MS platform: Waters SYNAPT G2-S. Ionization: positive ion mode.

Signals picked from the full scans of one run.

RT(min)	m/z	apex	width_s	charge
3.61	209.171	3.0e3	10	-
3.61	305.181	2.7e3	7	-
3.61	239.109	2.5e3	17	-
3.61	229.160	2.5e3	12	-
3.61	302.103	2.2e3	7	-
3.61	381.110	2.0e3	11	-
3.66	333.090	1.7e5	9	1
3.66	251.182	5.4e4	6	-
3.66	349.065	4.2e4	4	1
3.66	247.150	4.1e4	5	-
3.66	311.106	3.1e4	10	1
3.66	219.154	2.0e4	10	-
3.66	279.179	1.4e4	9	-
3.66	301.100	1.2e4	8	-
3.66	225.167	1.1e4	9	-
3.66	365.135	9.5e3	11	-
3.66	355.073	8.9e3	10	-
3.66	181.098	7.5e3	6	-
3.66	245.098	6.4e3	10	-
3.66	237.165	5.0e3	5	-
3.66	279.116	4.8e3	7	-
3.66	265.162	4.1e3	5	-
3.66	267.157	3.8e3	9	-
3.66	261.153	3.7e3	11	-
3.66	321.266	2.7e3	7	-
3.66	211.111	2.2e3	9	-
3.66	309.231	2.1e3	8	-
3.66	305.269	1.9e3	14	-
3.66	178.149	1.9e3	14	-
3.66	261.131	1.8e3	12	-
3.75	333.090	1.9e5	3	1
3.75	251.182	5.9e4	5	-
3.75	247.151	4.2e4	4	1
3.75	311.106	3.7e4	5	-
3.75	349.065	3.2e4	3	1
3.75	219.154	2.3e4	5	1
3.75	225.167	1.4e4	5	1
3.75	213.127	1.4e4	5	-
3.75	279.179	1.3e4	5	-
3.75	337.132	1.1e4	10	1
3.75	301.100	9.9e3	4	1
3.75	291.180	9.5e3	3	-
3.75	257.172	9.2e3	5	-
3.75	307.176	9.1e3	3	-
3.75	355.073	8.7e3	3	-
3.75	181.098	7.9e3	4	-
3.75	235.188	7.6e3	6	1
3.75	235.150	6.6e3	3	-
3.75	245.098	6.5e3	3	-
3.75	279.116	5.6e3	3	-
3.75	237.166	5.6e3	5	-
3.75	237.129	5.2e3	3	-
3.75	139.062	4.8e3	3	-
3.75	301.166	4.5e3	3	-
3.75	183.115	4.2e3	3	-
3.75	315.182	3.9e3	11	-
3.75	265.163	3.7e3	4	-
3.75	259.152	3.3e3	14	-
3.75	135.014	3.2e3	3	-
3.75	209.171	3.1e3	8	-
3.75	321.266	3.1e3	5	-
3.75	261.168	3.0e3	13	-
3.75	283.189	2.8e3	7	-
3.75	267.157	2.7e3	3	-
3.75	331.215	2.6e3	4	-
3.75	323.151	2.3e3	6	-
3.75	277.236	2.1e3	15	-
3.75	315.219	1.9e3	5	-
3.75	141.033	1.9e3	5	-
3.75	221.135	1.8e3	5	-
3.75	233.097	1.7e3	5	-
3.88	311.106	2.2e4	5	-
3.88	257.172	6.2e3	3	1
3.88	231.155	2.4e3	7	-
3.88	413.298	2.3e3	13	-
3.88	259.152	2.2e3	3	-
3.90	333.090	1.3e5	5	1
3.90	251.182	4.2e4	5	1
3.90	247.151	3.2e4	5	1
3.90	349.064	2.9e4	5	1
3.90	219.154	1.6e4	5	1
3.90	279.180	9.3e3	6	1
3.90	225.167	9.2e3	5	-
3.90	337.132	8.0e3	7	-
3.90	301.100	7.9e3	6	1
3.90	307.176	6.9e3	7	-
3.90	365.135	6.7e3	6	1
3.90	277.165	5.6e3	6	-
3.90	235.188	4.9e3	7	1
3.90	235.150	4.6e3	5	-
3.90	279.116	4.2e3	7	-
3.90	139.062	4.1e3	6	-
3.90	237.166	3.6e3	6	1
3.90	315.182	3.4e3	5	-
3.90	441.333	3.2e3	14	-
3.90	183.114	2.7e3	7	-
3.90	371.048	2.6e3	6	-
3.90	156.090	2.5e3	5	-
3.90	209.096	2.5e3	5	-
3.90	209.171	2.5e3	10	-
